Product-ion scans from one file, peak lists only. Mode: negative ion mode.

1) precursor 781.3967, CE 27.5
59.012=24 / 61.987=17 / 80.964=77 / 85.028=15 / 94.980=19 / 164.985=24 / 225.008=27 / 279.234=14 / 303.231=15 / 781.403=100

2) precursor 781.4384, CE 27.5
59.012=16 / 61.987=14 / 78.958=11 / 80.964=36 / 161.096=14 / 164.986=11 / 205.087=17 / 225.007=19 / 253.093=16 / 279.233=100

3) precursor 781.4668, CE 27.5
61.987=27 / 78.958=36 / 111.073=31 / 152.996=63 / 154.852=34 / 255.234=100 / 662.920=52 / 720.649=41

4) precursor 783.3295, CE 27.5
59.012=100 / 71.012=8 / 73.028=3 / 85.028=5 / 101.023=7 / 113.023=4 / 161.044=4 / 287.151=2 / 305.160=10 / 347.171=17

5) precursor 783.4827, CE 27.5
67.063=70 / 306.777=83 / 397.489=100 / 651.212=97 / 715.174=98

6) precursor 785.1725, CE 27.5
61.987=2 / 121.028=100 / 165.018=3 / 209.045=59 / 225.055=2 / 313.073=4 / 401.087=8

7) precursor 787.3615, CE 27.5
59.012=100 / 71.012=5 / 73.028=3 / 85.028=4 / 101.023=7 / 113.023=3 / 161.044=3 / 307.177=8 / 349.187=16

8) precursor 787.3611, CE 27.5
59.012=100 / 71.012=6 / 73.028=3 / 85.028=4 / 101.023=8 / 113.023=3 / 161.045=3 / 307.176=9 / 349.187=16

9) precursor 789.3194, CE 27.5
59.012=100 / 71.012=25 / 101.023=14 / 113.023=18 / 125.023=15 / 581.297=27 / 599.308=58 / 617.315=26 / 641.319=15 / 659.328=28

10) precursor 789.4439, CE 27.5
59.012=22 / 101.023=2 / 135.116=2 / 147.117=10 / 191.107=13 / 203.180=3 / 209.118=26 / 253.093=13 / 257.228=8 / 301.217=100

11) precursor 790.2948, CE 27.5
124.003=33 / 161.047=77 / 175.050=42 / 231.077=54 / 233.092=36 / 244.098=58 / 321.109=100 / 323.125=68 / 627.231=50 / 790.294=85

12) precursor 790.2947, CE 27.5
124.003=39 / 161.047=63 / 175.050=36 / 231.077=46 / 233.092=35 / 244.098=56 / 321.109=100 / 323.125=55 / 627.233=47 / 790.294=73

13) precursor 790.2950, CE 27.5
124.003=43 / 161.047=72 / 175.050=40 / 231.078=55 / 233.093=37 / 244.099=58 / 321.109=100 / 323.125=63 / 627.233=46 / 790.295=76

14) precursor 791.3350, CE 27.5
59.012=21 / 85.028=90 / 103.039=100 / 171.065=23 / 189.076=3

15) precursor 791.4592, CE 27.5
59.012=23 / 78.958=5 / 135.117=5 / 147.117=23 / 191.107=34 / 209.118=40 / 253.093=17 / 255.233=6 / 303.233=100 / 791.461=9

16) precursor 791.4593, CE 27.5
59.012=17 / 135.117=3 / 147.117=10 / 191.107=16 / 209.118=20 / 253.093=12 / 255.233=4 / 259.243=3 / 303.233=100 / 791.469=3

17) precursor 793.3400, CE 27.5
59.012=3 / 73.028=8 / 99.008=2 / 99.924=6 / 116.927=100 / 116.971=63 / 117.018=18 / 335.176=5

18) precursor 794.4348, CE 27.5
61.987=100 / 78.958=3 / 116.928=2 / 152.995=4 / 255.234=7 / 261.228=2 / 377.099=3 / 470.206=2 / 654.551=2 / 757.357=3

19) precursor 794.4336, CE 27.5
61.987=100 / 78.958=3 / 152.995=2 / 255.233=5 / 303.233=2 / 304.237=3

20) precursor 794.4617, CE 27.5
78.958=42 / 140.011=16 / 196.038=10 / 249.186=11 / 267.197=100 / 275.164=15 / 293.176=53 / 311.187=45 / 490.220=11 / 794.462=90

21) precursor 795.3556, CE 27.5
73.028=9 / 92.926=19 / 116.927=100 / 116.971=90 / 117.018=20 / 137.105=4 / 234.922=4 / 337.192=8 / 517.494=4 / 602.771=4

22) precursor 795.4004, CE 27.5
59.012=100 / 71.012=3 / 89.023=2 / 141.016=68 / 255.233=7 / 337.236=4 / 397.136=13 / 415.149=3 / 437.128=4 / 675.352=4

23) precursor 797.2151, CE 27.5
59.012=14 / 71.012=5 / 73.028=6 / 89.023=4 / 101.023=7 / 113.023=4 / 119.049=95 / 163.039=100 / 281.103=9 / 341.124=12

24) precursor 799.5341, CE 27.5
121.028=100 / 677.498=23

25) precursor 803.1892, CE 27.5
93.033=8 / 122.036=4 / 123.044=11 / 124.015=22 / 137.023=15 / 139.039=9 / 168.005=38 / 169.050=2 / 183.029=100 / 387.094=15

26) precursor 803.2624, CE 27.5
59.012=20 / 119.049=95 / 163.039=100 / 367.103=9

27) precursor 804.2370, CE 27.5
78.958=100 / 96.968=14 / 111.019=9 / 158.924=56 / 176.935=9 / 264.028=4 / 272.957=17 / 282.039=7 / 384.985=20 / 804.237=40

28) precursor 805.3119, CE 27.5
59.012=22 / 71.012=31 / 85.028=19 / 113.023=19 / 141.016=19 / 143.107=45 / 183.027=38 / 287.150=44 / 327.143=36 / 369.153=100

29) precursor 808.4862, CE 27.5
61.987=100

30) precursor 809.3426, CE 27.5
59.012=22 / 71.012=26 / 83.012=27 / 85.028=24 / 113.023=19 / 141.016=10 / 183.027=14 / 289.166=36 / 329.158=19 / 371.169=100

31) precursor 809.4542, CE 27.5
59.012=17 / 83.049=9 / 89.023=9 / 101.023=8 / 111.080=85 / 173.081=63 / 251.201=8 / 255.233=17 / 279.233=16 / 809.456=100

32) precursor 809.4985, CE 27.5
79.930=67 / 126.914=70 / 152.823=83 / 180.810=81 / 195.865=71 / 326.365=78 / 515.393=100

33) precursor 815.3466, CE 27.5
119.049=100 / 163.039=100 / 367.104=11 / 485.130=39

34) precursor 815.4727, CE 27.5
61.987=100 / 113.033=25 / 137.821=30 / 231.037=33 / 237.839=30 / 242.241=29 / 255.232=83 / 397.939=33 / 496.914=33

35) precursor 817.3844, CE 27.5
59.012=100 / 61.987=5 / 101.023=4 / 141.016=56 / 277.218=6 / 359.222=6 / 397.136=14 / 415.147=5 / 437.131=4 / 631.688=4

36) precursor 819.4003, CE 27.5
59.012=100 / 101.023=2 / 141.016=56 / 279.232=9 / 361.237=5 / 397.135=16 / 415.147=2 / 419.118=2 / 437.127=4 / 699.356=5

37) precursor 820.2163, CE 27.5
59.012=11 / 71.012=19 / 73.028=12 / 88.987=11 / 119.049=45 / 135.029=55 / 146.081=18 / 163.039=100 / 281.067=59 / 422.168=82

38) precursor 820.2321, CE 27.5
59.012=4 / 78.958=100 / 96.968=15 / 111.019=10 / 158.924=51 / 176.935=7 / 272.957=17 / 282.038=8 / 384.984=19 / 820.232=40

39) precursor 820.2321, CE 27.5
59.012=12 / 71.012=7 / 78.958=100 / 96.968=16 / 111.019=10 / 158.924=56 / 272.957=15 / 384.985=17 / 558.698=8 / 820.234=46

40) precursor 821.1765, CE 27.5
71.012=19 / 85.028=9 / 106.041=28 / 107.049=66 / 113.023=12 / 173.021=96 / 191.032=10 / 317.064=33 / 335.075=23 / 377.086=100

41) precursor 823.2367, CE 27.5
59.012=10 / 71.012=12 / 85.028=13 / 99.007=19 / 101.023=11 / 113.023=15 / 113.995=15 / 115.002=19 / 221.066=11 / 823.237=100

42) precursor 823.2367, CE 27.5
59.012=11 / 71.012=15 / 85.028=14 / 89.023=12 / 99.007=20 / 101.023=13 / 113.023=15 / 113.995=16 / 115.002=19 / 823.237=100

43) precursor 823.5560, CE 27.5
81.033=14 / 83.049=46 / 96.959=5 / 199.182=7 / 225.161=7 / 243.172=22 / 353.208=9 / 469.340=14 / 695.513=7 / 823.555=100

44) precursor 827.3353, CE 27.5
59.012=100 / 71.012=37 / 73.028=49 / 83.013=11 / 85.028=8 / 89.023=17 / 101.023=53 / 113.023=24 / 119.034=7 / 161.045=8

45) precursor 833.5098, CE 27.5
71.012=8 / 78.984=6 / 79.956=15 / 80.964=71 / 94.979=18 / 148.991=7 / 152.985=6 / 164.985=14 / 225.007=24 / 833.509=100

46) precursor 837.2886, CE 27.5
59.012=72 / 71.012=65 / 89.023=100 / 101.023=94 / 113.023=48 / 179.055=83 / 221.066=51 / 383.120=67 / 751.253=55 / 837.289=52

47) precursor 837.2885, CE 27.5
59.012=71 / 71.012=67 / 89.023=98 / 101.023=100 / 113.023=45 / 179.055=75 / 221.066=53 / 383.120=77 / 751.251=58 / 837.289=51

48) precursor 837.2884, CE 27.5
59.012=82 / 71.012=74 / 73.028=51 / 89.023=100 / 101.023=100 / 113.023=51 / 161.044=82 / 221.066=57 / 383.120=62 / 751.252=52

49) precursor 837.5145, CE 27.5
61.987=16 / 78.958=10 / 155.107=27 / 171.102=64 / 209.118=75 / 227.129=10 / 253.093=10 / 255.233=100 / 327.217=14 / 837.510=38

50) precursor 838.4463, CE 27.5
59.012=12 / 71.012=23 / 73.028=4 / 89.023=4 / 101.023=6 / 146.081=39 / 290.125=6 / 308.135=9 / 380.156=8 / 422.167=100

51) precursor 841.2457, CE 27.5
85.028=4 / 89.034=11 / 113.023=4 / 113.994=10 / 115.002=6 / 132.040=9 / 174.016=13 / 175.046=6 / 277.056=16 / 337.078=100

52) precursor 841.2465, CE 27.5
85.028=3 / 99.007=3 / 113.023=4 / 113.995=10 / 115.002=6 / 157.013=4 / 174.016=13 / 277.056=17 / 337.078=100 / 499.130=4

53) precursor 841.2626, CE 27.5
59.012=49 / 71.012=43 / 89.023=70 / 101.023=64 / 134.036=100 / 161.045=58 / 178.026=69 / 179.055=73 / 193.050=75 / 383.118=43

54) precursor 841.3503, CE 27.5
59.012=100 / 71.012=27 / 73.028=17 / 85.028=13 / 89.023=21 / 101.023=17 / 113.023=29 / 651.339=30 / 669.348=13 / 711.360=20

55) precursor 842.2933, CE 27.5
100.039=9 / 130.050=12 / 215.119=28 / 241.098=85 / 259.109=13 / 285.089=18 / 303.099=52 / 452.181=14 / 470.193=40 / 633.258=100

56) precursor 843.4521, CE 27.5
59.013=28 / 61.987=23 / 89.023=22 / 164.803=18 / 171.102=100 / 255.235=49 / 397.137=59 / 597.282=22 / 730.611=24 / 843.454=79

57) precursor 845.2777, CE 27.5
59.012=40 / 71.012=27 / 85.028=5 / 89.023=40 / 101.023=22 / 113.023=16 / 119.034=16 / 161.045=5 / 179.055=13 / 503.162=100

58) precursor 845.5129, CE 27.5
59.012=100 / 71.012=6 / 83.049=4 / 85.028=3 / 101.023=6 / 113.023=3 / 225.161=3 / 307.176=8 / 349.187=18 / 451.329=33

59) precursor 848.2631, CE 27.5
78.958=100 / 96.968=15 / 111.019=10 / 158.924=55 / 174.979=4 / 176.935=8 / 272.957=16 / 282.038=6 / 384.985=17 / 848.262=45

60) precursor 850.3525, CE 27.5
74.023=16 / 241.098=39 / 253.098=32 / 267.114=21 / 269.131=22 / 295.108=27 / 338.152=22 / 370.141=17 / 400.152=17 / 850.351=100

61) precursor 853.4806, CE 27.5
71.012=12 / 89.023=16 / 101.023=12 / 113.023=6 / 125.023=6 / 157.086=100 / 255.233=48 / 379.126=13 / 397.135=35 / 415.146=5

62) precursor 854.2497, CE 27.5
78.958=100 / 96.968=19 / 180.906=6 / 198.917=17 / 240.928=11 / 264.029=5 / 282.038=12 / 444.008=7 / 670.068=27 / 854.250=12

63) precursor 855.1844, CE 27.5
135.044=65 / 179.034=100 / 383.098=9

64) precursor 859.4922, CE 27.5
71.012=11 / 73.028=5 / 89.023=8 / 101.023=10 / 113.096=4 / 141.091=7 / 159.102=22 / 303.145=13 / 321.156=43 / 363.166=100

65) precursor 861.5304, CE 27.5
61.987=57 / 71.012=34 / 79.956=35 / 80.964=100 / 94.979=46 / 171.102=33 / 225.008=78 / 255.233=76 / 281.250=32 / 704.800=34

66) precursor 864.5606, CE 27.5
78.958=40 / 80.964=21 / 185.118=12 / 209.118=47 / 223.134=19 / 241.144=38 / 255.233=100 / 327.218=14 / 704.451=46 / 790.526=78

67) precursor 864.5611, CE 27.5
61.987=16 / 78.958=39 / 80.964=39 / 137.096=35 / 155.107=50 / 171.102=63 / 185.117=57 / 255.233=100 / 648.423=45 / 790.524=75

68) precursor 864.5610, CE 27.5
78.958=39 / 80.964=22 / 209.118=49 / 223.133=28 / 241.144=43 / 255.233=100 / 619.361=15 / 645.376=11 / 704.451=54 / 790.525=39

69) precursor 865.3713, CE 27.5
71.012=67 / 73.028=100 / 83.012=24 / 101.023=95 / 113.023=36 / 149.044=21 / 161.044=47 / 221.066=26 / 347.171=29 / 429.214=40

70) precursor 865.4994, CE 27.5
61.987=28 / 71.012=8 / 79.956=12 / 80.964=67 / 94.979=15 / 148.990=7 / 152.985=6 / 164.986=16 / 225.007=23 / 865.499=100

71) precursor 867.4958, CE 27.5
71.012=10 / 80.964=22 / 89.023=15 / 101.023=11 / 113.023=12 / 171.102=100 / 255.233=62 / 379.126=14 / 397.135=36 / 867.509=30

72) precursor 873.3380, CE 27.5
85.028=89 / 103.039=100 / 171.065=16 / 211.058=5 / 297.096=6 / 365.123=5 / 383.133=9 / 451.158=5 / 469.169=9 / 555.205=5

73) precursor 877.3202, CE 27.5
71.012=79 / 85.028=30 / 89.023=87 / 101.023=100 / 113.023=54 / 119.034=30 / 221.066=65 / 773.309=83 / 791.321=87 / 833.329=55

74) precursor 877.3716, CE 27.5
85.028=100 / 103.039=97 / 171.065=25 / 189.076=4

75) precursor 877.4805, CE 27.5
69.033=5 / 71.012=14 / 89.023=11 / 101.023=13 / 179.107=5 / 197.118=61 / 255.233=30 / 347.841=4 / 523.776=4 / 877.480=100

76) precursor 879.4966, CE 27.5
71.012=8 / 99.007=15 / 163.112=9 / 181.123=13 / 199.133=11 / 207.102=28 / 225.113=41 / 243.124=26 / 255.233=13 / 879.497=100

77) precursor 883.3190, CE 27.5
128.034=20 / 150.055=13 / 190.074=11 / 215.118=15 / 231.077=14 / 232.085=18 / 241.098=37 / 303.099=25 / 470.193=53 / 633.257=100

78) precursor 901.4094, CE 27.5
73.028=6 / 87.007=9 / 117.018=12 / 119.049=86 / 135.029=8 / 145.028=11 / 163.039=100 / 367.104=10 / 485.130=77

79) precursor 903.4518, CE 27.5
101.023=27 / 147.116=28 / 209.118=43 / 277.219=100 / 294.800=28 / 379.124=31 / 397.137=85 / 415.147=37 / 511.353=27 / 903.463=65

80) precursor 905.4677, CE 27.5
89.023=29 / 191.106=28 / 209.118=90 / 235.084=15 / 279.233=91 / 396.200=16 / 397.136=100 / 415.146=22 / 520.203=18 / 905.466=88

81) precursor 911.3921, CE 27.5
71.012=46 / 73.028=100 / 83.012=27 / 89.023=18 / 101.023=88 / 113.023=29 / 143.034=11 / 149.044=17 / 161.044=34 / 221.066=11

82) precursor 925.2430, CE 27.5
78.958=66 / 79.956=5 / 89.023=5 / 96.959=100 / 96.968=78 / 101.023=5 / 259.022=14 / 421.076=5 / 827.268=16 / 925.244=10

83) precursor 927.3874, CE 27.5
71.012=46 / 73.028=95 / 83.012=27 / 89.023=21 / 101.023=100 / 113.023=41 / 149.045=27 / 161.045=45 / 221.068=20 / 552.717=17

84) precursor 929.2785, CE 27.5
71.012=11 / 89.023=17 / 101.023=12 / 119.049=100 / 163.039=40 / 179.055=7 / 221.066=11 / 383.119=8 / 811.251=23 / 929.280=30

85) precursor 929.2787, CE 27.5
71.012=6 / 89.023=9 / 101.023=7 / 113.023=5 / 119.049=100 / 163.039=47 / 179.055=5 / 221.066=7 / 811.251=22 / 929.276=22

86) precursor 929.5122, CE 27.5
71.012=24 / 89.023=24 / 101.023=21 / 147.117=20 / 191.106=20 / 209.118=60 / 279.233=100 / 379.125=16 / 397.135=72 / 415.147=20

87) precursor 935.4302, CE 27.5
73.028=4 / 75.007=12 / 87.007=4 / 89.023=3 / 117.018=8 / 119.049=43 / 135.029=66 / 163.039=100 / 281.067=34

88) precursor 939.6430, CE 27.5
83.049=1 / 225.161=1 / 451.329=1 / 903.665=4 / 939.643=100

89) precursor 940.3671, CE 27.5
85.028=90 / 103.039=100 / 145.891=11 / 171.065=47 / 434.792=12 / 549.458=13

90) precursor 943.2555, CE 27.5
78.958=57 / 96.968=100 / 259.022=4 / 503.161=3 / 601.139=41

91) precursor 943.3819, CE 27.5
71.012=44 / 73.028=100 / 83.012=23 / 89.023=15 / 101.023=85 / 113.023=27 / 149.044=12 / 161.044=24 / 163.112=15 / 205.123=90

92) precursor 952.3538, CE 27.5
89.023=29 / 100.039=25 / 124.039=14 / 128.034=28 / 142.050=18 / 160.060=13 / 202.072=12 / 345.130=11 / 823.311=26 / 952.354=100

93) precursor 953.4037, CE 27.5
75.007=20 / 89.023=4 / 135.029=100 / 161.023=5 / 179.034=5 / 297.062=32

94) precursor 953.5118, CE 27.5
71.013=12 / 89.023=18 / 101.024=21 / 113.023=12 / 147.117=13 / 191.108=17 / 209.118=46 / 303.233=100 / 397.135=76 / 415.147=22

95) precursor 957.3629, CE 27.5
148.039=33 / 150.055=34 / 173.034=28 / 174.043=27 / 189.066=29 / 190.074=30 / 231.077=35 / 232.085=32 / 794.299=100 / 957.362=94

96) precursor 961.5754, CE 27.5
71.012=25 / 89.023=29 / 171.102=38 / 209.118=70 / 255.233=82 / 307.192=100 / 325.202=40 / 397.136=46 / 705.335=35 / 943.565=37

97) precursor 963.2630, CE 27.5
75.007=20 / 89.023=4 / 133.028=5 / 134.035=3 / 135.029=88 / 135.044=82 / 161.023=4 / 179.034=100 / 297.062=11 / 665.195=36

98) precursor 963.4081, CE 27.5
85.028=100 / 103.039=83 / 171.065=26 / 189.076=3

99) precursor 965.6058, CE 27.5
89.023=9 / 101.023=8 / 139.112=10 / 171.102=29 / 211.134=12 / 229.144=8 / 255.233=21 / 329.233=100 / 397.135=18 / 415.147=13

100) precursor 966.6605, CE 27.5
83.049=11 / 225.160=4 / 226.163=3 / 452.337=4 / 861.432=3 / 904.673=7 / 905.671=24 / 906.675=52 / 937.168=3 / 966.661=100

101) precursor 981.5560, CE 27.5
109.028=28 / 125.023=100 / 133.028=27 / 149.024=6 / 151.003=6 / 167.035=5 / 177.018=33 / 193.013=31 / 285.041=5 / 303.051=45

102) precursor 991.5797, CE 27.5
78.958=7 / 214.047=2 / 277.217=100 / 474.263=54

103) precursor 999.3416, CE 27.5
71.012=55 / 89.023=97 / 101.023=98 / 113.023=40 / 119.034=42 / 179.055=100 / 221.066=79 / 545.173=61 / 913.305=71 / 999.342=83

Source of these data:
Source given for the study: Physcomitrium patens
Acquired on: Q Exactive
Data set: Reference metabolome of Physcomitrium patens, several tissues, redundant spectra removed
